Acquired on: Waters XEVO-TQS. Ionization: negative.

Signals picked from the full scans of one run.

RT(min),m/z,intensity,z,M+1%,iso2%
5.99,167.090,1.5e6,-,-,-
5.99,333.219,1.5e6,-,-,-
5.99,218.371,1.3e6,-,-,-
5.99,375.469,1.2e6,-,-,-
5.99,234.888,1.1e6,-,-,-
5.99,232.583,9.9e5,-,-,-
5.99,253.069,8.9e5,-,-,-
5.99,133.094,7.6e5,-,-,-
5.99,118.753,6.6e5,-,-,-
6.03,217.923,3.3e6,-,-,-
6.03,252.557,1.9e6,-,-,-
6.03,238.537,1.1e6,-,-,-
6.03,255.374,7.7e5,-,-,-
6.03,290.904,6.7e5,-,-,-
6.03,325.089,5.8e5,-,-,-
6.03,339.365,5.3e5,-,-,-
6.03,238.665,4.9e5,-,-,-
6.08,194.363,1.6e6,-,-,-
6.08,218.755,1.0e6,-,-,-
6.08,178.870,9.4e5,-,-,-
6.08,221.380,9.3e5,-,-,-
6.08,140.713,8.6e5,-,-,-
6.08,196.156,6.6e5,-,-,-
6.12,283.030,6.9e5,-,-,-
6.12,333.411,6.5e5,-,-,-
6.12,298.586,5.5e5,-,-,-
6.17,167.282,1.6e6,-,-,-
6.17,273.683,1.2e6,-,-,-
6.17,177.014,1.1e6,-,-,-
6.17,133.030,8.9e5,-,-,-
6.17,324.897,6.4e5,-,-,-
6.21,94.680,3.9e6,-,-,-
6.21,95.192,3.8e6,-,-,-
6.21,95.000,3.3e6,-,-,-
6.21,197.116,1.7e6,-,-,-
6.21,253.133,1.4e6,-,-,-
6.21,283.478,8.7e5,-,-,-
6.21,325.345,6.5e5,-,-,-
6.25,194.491,2.3e6,-,-,-
6.25,195.260,1.7e6,-,-,-
6.25,292.953,1.1e6,-,-,-
6.25,283.286,9.2e5,-,-,-
6.25,175.797,9.2e5,-,-,-
6.30,194.748,3.8e6,-,-,-
6.30,194.684,3.0e6,-,-,-
6.30,167.218,1.6e6,-,-,-
6.30,58.442,1.5e6,-,-,-
6.30,339.173,1.0e6,-,-,-
6.30,283.094,8.8e5,-,-,-
6.30,195.964,5.8e5,-,-,-
6.30,195.516,5.3e5,-,-,-
6.34,196.732,1.4e6,-,-,-
6.34,273.235,1.2e6,-,-,-
6.34,165.106,9.5e5,-,-,-
6.34,169.075,8.1e5,-,-,-
6.34,173.813,8.1e5,-,-,-
6.34,200.958,7.8e5,-,-,-
6.34,220.548,7.0e5,-,-,-
6.34,114.592,6.6e5,-,-,-
6.39,283.542,1.1e6,-,-,-
6.39,221.124,1.0e6,-,-,-
6.39,266.705,4.7e5,-,-,-
6.39,209.216,3.9e5,-,-,-
6.43,195.068,3.4e6,-,-,-
6.43,166.770,2.4e6,-,-,-
6.43,133.158,1.3e6,-,-,-
6.43,274.003,1.1e6,-,-,-
6.43,119.073,1.0e6,-,-,-
6.43,221.188,1.0e6,-,-,-
6.43,141.289,7.8e5,-,-,-
6.47,197.244,2.1e6,-,-,-
6.47,61.707,1.5e6,-,-,-
6.47,273.939,7.0e5,-,-,-
6.47,248.972,6.2e5,-,-,-
6.52,172.596,3.6e6,-,-,-
6.52,172.980,3.2e6,-,-,-
6.52,154.798,2.3e6,-,-,-
6.52,218.307,1.1e6,-,-,-
6.52,119.265,9.9e5,-,-,-
6.52,119.201,7.1e5,-,-,-
6.52,233.288,6.5e5,-,-,-
6.52,164.786,6.3e5,-,-,-
6.52,218.883,5.4e5,-,-,-
6.52,164.978,4.6e5,-,-,-
6.56,233.224,1.1e6,-,-,-
6.56,232.839,1.1e6,-,-,-
6.56,292.889,1.0e6,-,-,-
6.56,58.442,9.8e5,-,-,-
6.56,202.942,7.9e5,-,-,-
6.56,325.409,6.0e5,-,-,-
6.61,194.812,3.4e6,-,-,-
6.61,173.236,2.3e6,-,-,-
6.61,166.834,1.8e6,-,-,-
6.61,196.028,1.7e6,-,-,-
6.61,196.668,1.5e6,-,-,-
6.61,200.765,9.0e5,-,-,-
6.61,61.643,8.1e5,-,-,-
6.61,174.453,7.6e5,-,-,-
6.61,304.988,6.0e5,-,-,-
6.65,154.414,1.4e6,-,-,-
